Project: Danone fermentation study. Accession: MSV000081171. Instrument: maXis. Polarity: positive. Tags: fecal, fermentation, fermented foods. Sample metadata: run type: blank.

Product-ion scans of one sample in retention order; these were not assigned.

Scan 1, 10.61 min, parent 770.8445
90.977	6
158.964	35
226.951	100
227.951	6
298.975	5
362.903	5
362.929	18
363.431	5
430.914	40
498.903	23
566.888	16
702.865	8
707.643	5
744.490	7
757.527	5
767.334	6
767.721	5
768.054	6

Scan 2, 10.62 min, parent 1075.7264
158.966	14
162.999	6
226.951	58
298.971	6
337.104	5
362.926	21
430.910	20
431.911	6
498.902	7
584.409	5
702.852	15
770.863	7
838.819	6
1046.701	6
1047.725	12
1048.242	11
1048.737	7
1075.724	100

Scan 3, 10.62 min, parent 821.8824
158.960	14
226.950	40
268.973	5
430.920	14
678.772	6
772.128	5
780.671	6
787.430	6
797.558	8
802.229	7
802.888	10
803.225	35
803.548	13
806.553	9
819.898	6
820.219	11
820.323	15
821.887	100

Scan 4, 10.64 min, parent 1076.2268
158.963	10
226.950	49
288.173	6
313.187	6
362.927	43
430.917	23
498.898	9
668.836	7
703.889	10
770.854	17
976.160	7
1030.469	7
1047.722	18
1048.240	8
1048.764	12
1052.718	13
1053.231	8
1076.231	100

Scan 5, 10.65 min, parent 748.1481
200.954	22
226.951	56
362.929	19
430.921	21
515.906	19
706.148	29
709.381	26
711.394	20
724.813	65
725.151	100
725.368	19
725.496	82
726.170	34
726.490	16
726.833	20
744.831	41
745.180	23
745.492	28

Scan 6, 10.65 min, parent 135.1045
120.078	3
121.065	2
121.087	13
123.968	4
135.104	100

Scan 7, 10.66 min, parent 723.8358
117.091	9
226.955	25
257.162	9
258.167	6
448.902	7
651.669	6
685.436	100
686.440	30
706.155	47
706.479	32
706.809	16
707.144	8
720.494	11
721.505	15
723.837	14

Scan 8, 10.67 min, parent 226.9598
90.977	100
158.965	37

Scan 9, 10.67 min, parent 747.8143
226.953	44
362.918	14
406.954	13
701.469	15
706.475	30
706.818	13
709.375	20
724.818	76
725.150	69
725.493	100
725.824	55
726.162	44
726.832	15
744.161	20
744.490	13
744.842	21
745.183	35
745.547	13

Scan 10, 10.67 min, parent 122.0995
121.088	2
121.966	100
122.095	37

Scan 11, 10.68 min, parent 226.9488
90.977	100
158.964	39

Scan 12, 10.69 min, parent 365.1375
90.977	22
91.060	1
91.982	3
101.074	1
123.042	1
129.990	1
158.934	1
158.963	19
163.001	1
226.863	1
226.952	18
227.950	2
243.098	3
304.018	1
361.968	1
363.209	1
363.243	1
365.136	100

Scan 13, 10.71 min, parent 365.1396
90.977	15
129.989	1
132.846	1
158.963	13
161.020	1
162.999	1
163.074	1
219.949	1
226.952	17
227.182	1
227.954	2
243.102	1
244.108	1
305.281	1
362.230	1
363.201	1
363.234	1
365.135	100

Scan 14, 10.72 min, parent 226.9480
90.977	100
117.976	3
158.964	42

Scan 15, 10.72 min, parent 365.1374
90.977	15
107.978	1
158.964	11
162.991	1
226.952	15
243.099	1
275.328	1
298.968	1
324.020	1
363.180	1
363.253	1
365.135	100

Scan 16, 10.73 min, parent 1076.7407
158.963	7
226.952	28
227.953	4
243.944	4
252.954	4
362.927	10
363.932	5
430.914	17
702.923	4
838.864	6
906.822	5
1052.700	4
1053.216	5
1053.714	7
1073.249	10
1073.752	6
1074.799	6
1076.737	100

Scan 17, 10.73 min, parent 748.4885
158.964	33
200.951	19
226.951	32
472.926	14
706.819	12
709.373	24
724.825	74
725.154	79
725.487	96
725.742	13
725.831	100
726.166	57
726.496	29
726.829	16
744.832	22
745.164	14
745.506	16
748.490	24

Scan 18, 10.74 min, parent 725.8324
226.951	2
247.155	1
420.886	1
685.435	20
686.365	1
686.448	9
687.444	2
705.468	1
706.149	7
706.482	7
706.811	3
723.500	2
723.607	2
723.834	2
723.992	2
724.163	2
724.239	6
725.830	100

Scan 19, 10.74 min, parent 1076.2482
158.959	18
168.841	11
226.911	12
226.951	100
256.965	12
362.924	38
430.912	43
457.809	11
498.896	15
566.882	13
634.886	21
770.855	14
1046.702	13
1047.733	12
1052.717	19
1073.241	12
1073.304	12
1073.722	13

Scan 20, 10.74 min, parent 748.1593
158.963	19
200.956	16
204.063	11
226.951	32
336.918	9
437.163	9
709.382	30
724.811	45
725.142	36
725.495	66
725.834	100
726.172	44
726.502	31
726.845	18
744.631	10
744.845	19
745.180	9
745.518	18

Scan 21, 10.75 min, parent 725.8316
158.960	1
175.135	1
226.951	3
371.241	1
420.882	2
685.438	12
686.438	7
706.146	2
706.481	2
706.825	1
709.487	2
722.512	1
723.496	2
723.754	1
723.841	1
723.999	3
724.249	7
725.832	100

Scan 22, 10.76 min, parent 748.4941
158.964	6
184.973	6
226.950	32
268.958	12
362.924	5
462.967	6
709.388	12
724.818	29
725.148	40
725.501	100
725.833	44
726.166	48
726.499	23
726.817	16
744.497	22
744.829	17
744.913	6
745.175	10

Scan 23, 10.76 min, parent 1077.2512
87.043	3
158.964	8
200.952	3
226.951	34
294.936	4
296.020	3
362.928	7
401.942	4
430.911	8
498.908	5
566.886	7
770.852	6
1047.696	4
1052.732	5
1053.218	5
1075.266	5
1075.733	57
1077.251	100

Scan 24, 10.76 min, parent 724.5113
87.044	8
158.968	8
213.110	9
226.949	20
371.242	7
429.275	9
685.436	100
686.434	54
706.489	8
709.821	7
718.515	7
721.500	15
722.487	8

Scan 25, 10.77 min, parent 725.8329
164.196	1
226.954	2
685.433	12
686.437	5
687.439	2
706.146	2
706.478	2
706.808	1
707.156	1
709.753	1
723.143	1
723.495	1
723.843	2
724.000	3
724.069	2
724.172	1
724.250	5
725.831	100

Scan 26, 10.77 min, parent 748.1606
90.978	11
158.964	9
226.950	29
362.925	15
709.389	11
710.402	9
724.816	28
725.144	29
725.499	100
725.765	10
725.830	94
726.172	52
726.501	61
726.833	15
744.492	10
744.830	15
745.488	14
745.668	8

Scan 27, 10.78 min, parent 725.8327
139.075	1
325.226	1
362.926	1
621.414	1
679.448	1
685.434	8
686.440	5
705.453	1
706.156	1
706.484	1
706.820	2
709.481	1
723.491	1
723.844	2
723.996	3
724.179	1
724.249	2
725.831	100

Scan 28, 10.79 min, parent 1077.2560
158.963	9
226.950	42
227.956	4
294.886	3
362.924	7
420.891	3
430.917	16
498.892	5
566.887	8
634.864	3
741.490	3
770.844	7
1044.845	4
1046.717	4
1074.770	4
1075.240	3
1075.725	43
1077.247	100

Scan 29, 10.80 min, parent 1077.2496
174.960	2
226.951	22
227.955	2
265.965	2
294.946	3
311.925	2
362.932	6
430.907	4
498.905	2
566.903	3
634.880	2
770.841	4
906.825	4
1046.703	3
1052.718	3
1074.281	2
1075.721	24
1077.250	100

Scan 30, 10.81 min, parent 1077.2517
158.963	2
226.926	2
226.952	22
339.110	2
362.927	9
430.918	5
498.890	4
537.918	3
634.877	5
702.864	5
770.860	7
1053.723	2
1068.763	2
1074.288	3
1074.767	5
1075.267	2
1075.731	27
1077.250	100

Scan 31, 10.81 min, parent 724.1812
200.953	13
213.109	12
226.949	21
302.702	12
389.256	12
505.342	15
563.384	15
679.460	18
685.432	100
686.443	31
687.431	11
709.495	12
709.980	11
719.506	16
721.452	12
724.185	11

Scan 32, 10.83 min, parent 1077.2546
158.966	3
226.952	22
270.976	2
362.875	2
362.928	5
430.913	4
498.899	4
702.860	4
770.850	5
838.794	2
838.843	3
1048.237	2
1074.274	5
1074.747	3
1074.799	2
1075.290	2
1075.720	18
1077.251	100

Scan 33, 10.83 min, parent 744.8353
150.126	16
200.954	7
226.952	17
265.955	7
362.927	7
668.072	6
724.516	6
724.844	9
725.151	13
725.496	100
725.835	97
726.158	76
726.501	35
726.849	12
727.189	8
729.907	7
741.974	7
744.834	40

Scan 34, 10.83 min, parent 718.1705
81.029	31
99.082	20
157.118	18
158.966	29
215.144	27
226.954	100
247.830	23
362.931	25
379.929	16
430.905	20
445.273	18
447.905	28
505.335	24
563.379	20
715.495	50
715.816	18
715.873	18
716.148	35

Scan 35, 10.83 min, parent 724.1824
197.117	15
226.950	28
447.287	15
449.907	16
619.403	16
679.445	22
685.439	100
686.438	72
705.461	17
719.965	24
720.926	26
721.456	16
722.502	23

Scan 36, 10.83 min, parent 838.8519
90.975	5
158.965	26
226.952	100
294.940	12
325.224	4
362.928	39
430.915	21
431.912	4
434.938	4
498.899	14
566.891	30
570.946	4
615.575	5
634.868	17
635.882	5
702.864	20
821.559	4
835.943	6

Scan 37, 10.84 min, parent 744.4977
90.977	9
226.950	27
362.931	7
430.911	6
472.911	6
724.491	7
725.094	6
725.163	9
725.498	100
725.830	89
726.168	66
726.515	20
733.298	7
741.519	7
741.597	7
742.016	6
742.509	8
744.504	58

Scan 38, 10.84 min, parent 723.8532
117.093	11
158.964	17
226.953	26
267.176	16
302.155	9
337.099	10
503.319	9
621.413	12
685.438	100
686.437	35
720.488	11
721.498	9

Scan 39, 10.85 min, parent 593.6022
90.976	13
171.032	7
179.980	8
226.951	13
265.080	7
282.279	7
309.322	22
310.310	100
311.313	15
321.853	6
323.043	7
327.336	15
345.354	8
590.064	14
590.396	9
590.441	6
591.334	7
593.599	44

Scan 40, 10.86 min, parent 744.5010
158.968	11
226.956	16
362.921	5
430.915	8
724.250	6
724.486	5
724.743	4
724.819	5
725.155	15
725.437	7
725.498	76
725.831	100
726.167	61
726.503	28
726.840	13
741.487	9
742.862	8
744.502	74

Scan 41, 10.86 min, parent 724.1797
198.121	9
226.955	12
248.160	12
325.209	12
362.924	9
447.292	13
679.489	10
685.433	100
686.442	32
709.727	16
718.817	12
720.492	10
721.508	23
722.525	14

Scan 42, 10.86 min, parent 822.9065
90.977	10
226.948	30
243.942	11
294.936	10
333.042	10
344.908	11
615.571	13
616.592	10
664.392	12
782.863	12
785.522	9
786.545	9
803.209	11
819.330	11
820.552	10
821.051	10
821.243	13
822.901	100

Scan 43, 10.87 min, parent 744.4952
87.046	7
200.951	7
215.083	6
226.952	25
270.974	6
362.923	7
430.907	9
724.507	6
725.503	96
725.831	100
726.168	68
726.504	30
726.788	8
741.482	6
741.976	6
742.495	9
742.848	5
744.498	97

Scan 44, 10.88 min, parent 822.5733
90.978	7
158.964	14
226.949	33
243.940	6
250.946	6
362.924	8
430.909	12
498.889	6
561.335	6
615.580	6
744.204	7
786.542	6
795.815	5
803.552	7
803.757	8
820.561	17
820.919	8
822.569	100

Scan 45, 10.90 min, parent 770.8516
90.977	5
158.964	32
226.953	100
227.955	5
362.928	27
430.915	29
498.902	34
566.890	14
634.874	15
725.496	14
726.167	7
726.500	6
726.943	5
744.505	9
744.831	18
768.523	5
768.858	7
769.186	8

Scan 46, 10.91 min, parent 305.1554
91.054	10
107.963	3
187.138	3
212.184	3
212.244	8
213.227	3
226.978	4
238.954	3
303.142	6
305.156	100

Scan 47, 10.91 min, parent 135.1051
95.085	4
107.084	4
120.082	8
121.082	3
122.088	3
135.104	100

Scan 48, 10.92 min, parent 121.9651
95.125	3
108.943	2
121.966	100

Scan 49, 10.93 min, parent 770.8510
90.977	5
158.963	33
226.952	100
294.937	5
362.925	27
430.912	34
498.896	18
566.886	20
634.877	5
725.498	10
726.156	6
744.158	7
744.492	19
744.829	21
745.171	8
745.497	8
768.845	9
769.184	8

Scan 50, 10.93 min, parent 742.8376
87.042	15
158.961	23
226.950	100
323.020	13
336.925	18
400.980	17
404.919	13
721.150	15
723.988	17
725.498	93
725.827	84
726.159	27
726.838	15
738.993	39
739.249	56
739.516	21
739.762	15
740.479	16

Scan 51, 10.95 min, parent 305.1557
163.145	2
164.925	2
175.142	2
212.240	2
213.232	2
238.942	2
305.156	100

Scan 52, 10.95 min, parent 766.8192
101.068	7
158.964	23
226.951	100
294.938	7
362.925	13
430.913	19
498.899	30
634.883	10
725.831	16
726.490	7
744.163	14
744.501	42
744.838	22
745.172	12
745.545	8
763.511	11
763.849	9
764.856	8

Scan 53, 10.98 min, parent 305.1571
80.049	2
90.977	2
148.111	2
173.119	2
212.239	1
259.008	2
260.059	1
280.045	1
303.147	2
303.183	2
305.156	100

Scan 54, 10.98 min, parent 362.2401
90.977	71
91.035	3
91.053	3
158.964	71
159.970	6
161.013	3
163.077	3
226.951	82
227.964	3
294.062	3
340.979	3
360.362	3
362.241	100

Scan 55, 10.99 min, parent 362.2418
90.977	33
95.963	2
141.162	2
158.963	27
159.967	1
163.070	1
226.846	1
226.952	39
227.954	1
343.805	2
360.361	4
362.239	100

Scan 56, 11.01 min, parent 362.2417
90.977	22
158.964	16
186.113	1
226.953	19
229.011	1
236.045	1
268.298	1
344.208	1
360.288	1
360.375	2
362.241	100

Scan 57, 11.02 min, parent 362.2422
90.977	81
158.964	81
226.951	100
227.954	8
360.358	3
362.240	65

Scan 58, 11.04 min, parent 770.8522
90.977	5
158.964	28
226.952	100
227.955	6
294.938	7
362.928	22
430.915	29
498.902	22
566.890	14
634.873	10
702.881	4

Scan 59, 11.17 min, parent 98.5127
78.000	18
86.011	4
87.005	91
87.970	4
88.003	6
90.947	15
95.014	3
96.009	100
97.012	26

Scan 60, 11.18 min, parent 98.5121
74.957	5
78.000	14
79.000	4
86.006	15
86.979	3
87.004	100
88.006	7
89.965	7
90.945	19
95.015	5
95.995	13
96.010	83
96.067	5
97.011	27

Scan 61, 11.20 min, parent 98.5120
74.957	3
77.997	4
87.006	100
88.004	5
88.082	3
90.947	10
96.009	74
97.010	14

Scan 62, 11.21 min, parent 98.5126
78.000	12
82.992	5
86.005	10
87.005	100
88.004	4
89.002	5
96.010	87
96.990	6
97.009	9

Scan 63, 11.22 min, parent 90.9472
78.007	8
78.028	7
78.999	15
79.065	10
87.005	100
88.006	78
89.002	21
90.947	28

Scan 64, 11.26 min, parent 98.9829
78.001	9
87.004	92
89.961	6
90.949	8
96.010	100
97.009	19
97.028	7
98.984	95

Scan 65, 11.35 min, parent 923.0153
175.987	11
245.937	11
247.929	10
256.967	7
321.927	17
342.922	10
431.952	9
433.941	13
453.954	11
545.955	12
565.962	12
657.981	20
658.966	7
677.980	48
678.993	9
789.992	79
790.992	8
923.014	100

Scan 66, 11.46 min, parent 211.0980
81.035	12
85.088	12
89.061	7
105.034	39
129.061	16
130.090	10
144.002	14
149.035	8
149.061	100
150.067	6
150.939	11
168.919	8
169.935	6
184.916	6
188.927	37
192.941	7
193.930	13
196.915	9

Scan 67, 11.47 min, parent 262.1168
125.975	74
150.979	71
153.088	46
195.968	69
197.016	69
210.991	91
219.886	77
221.029	51
226.909	94
231.986	54
237.913	97
244.881	51
247.938	60
248.910	100
253.982	63
262.115	69

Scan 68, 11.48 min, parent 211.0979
105.036	91
110.027	6
113.964	8
125.986	6
148.976	8
149.059	100
149.942	5
150.062	10
155.981	7
162.900	7
163.964	10
171.968	7
175.111	9
188.914	6
197.971	10

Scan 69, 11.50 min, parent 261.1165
105.037	43
179.099	67
208.935	100
215.895	35
219.937	65
221.917	83
231.895	48
256.958	48
258.946	80

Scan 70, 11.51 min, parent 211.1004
77.037	4
84.960	4
105.033	32
106.034	5
112.049	7
130.088	9
141.956	4
149.006	5
149.061	100
149.109	6
149.854	4
149.937	5
150.066	10
150.953	5
186.963	7
188.933	5
195.128	4

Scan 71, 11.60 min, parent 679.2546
105.033	9
136.928	8
140.971	7
164.092	7
318.966	7
336.999	7
337.106	35
338.117	13
339.106	7
346.132	6
364.322	7
365.137	100
366.142	18
370.819	6
544.764	8
592.863	8
593.029	8
608.074	6

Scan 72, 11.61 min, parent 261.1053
100.082	49
154.939	100
177.959	43
194.019	49
208.897	69
214.924	45
218.959	37
224.877	47
232.977	65
236.946	33
238.898	51
238.927	47
250.917	53
255.890	39

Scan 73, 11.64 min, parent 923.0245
236.961	5
238.954	6
245.939	10
247.931	21
250.909	7
319.935	7
321.924	24
342.916	6
431.952	6
453.950	11
565.958	13
657.975	6
675.977	8
677.982	23
678.977	9
789.990	60
790.985	6
923.015	100

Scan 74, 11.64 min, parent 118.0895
85.945	5
96.010	11
118.086	100
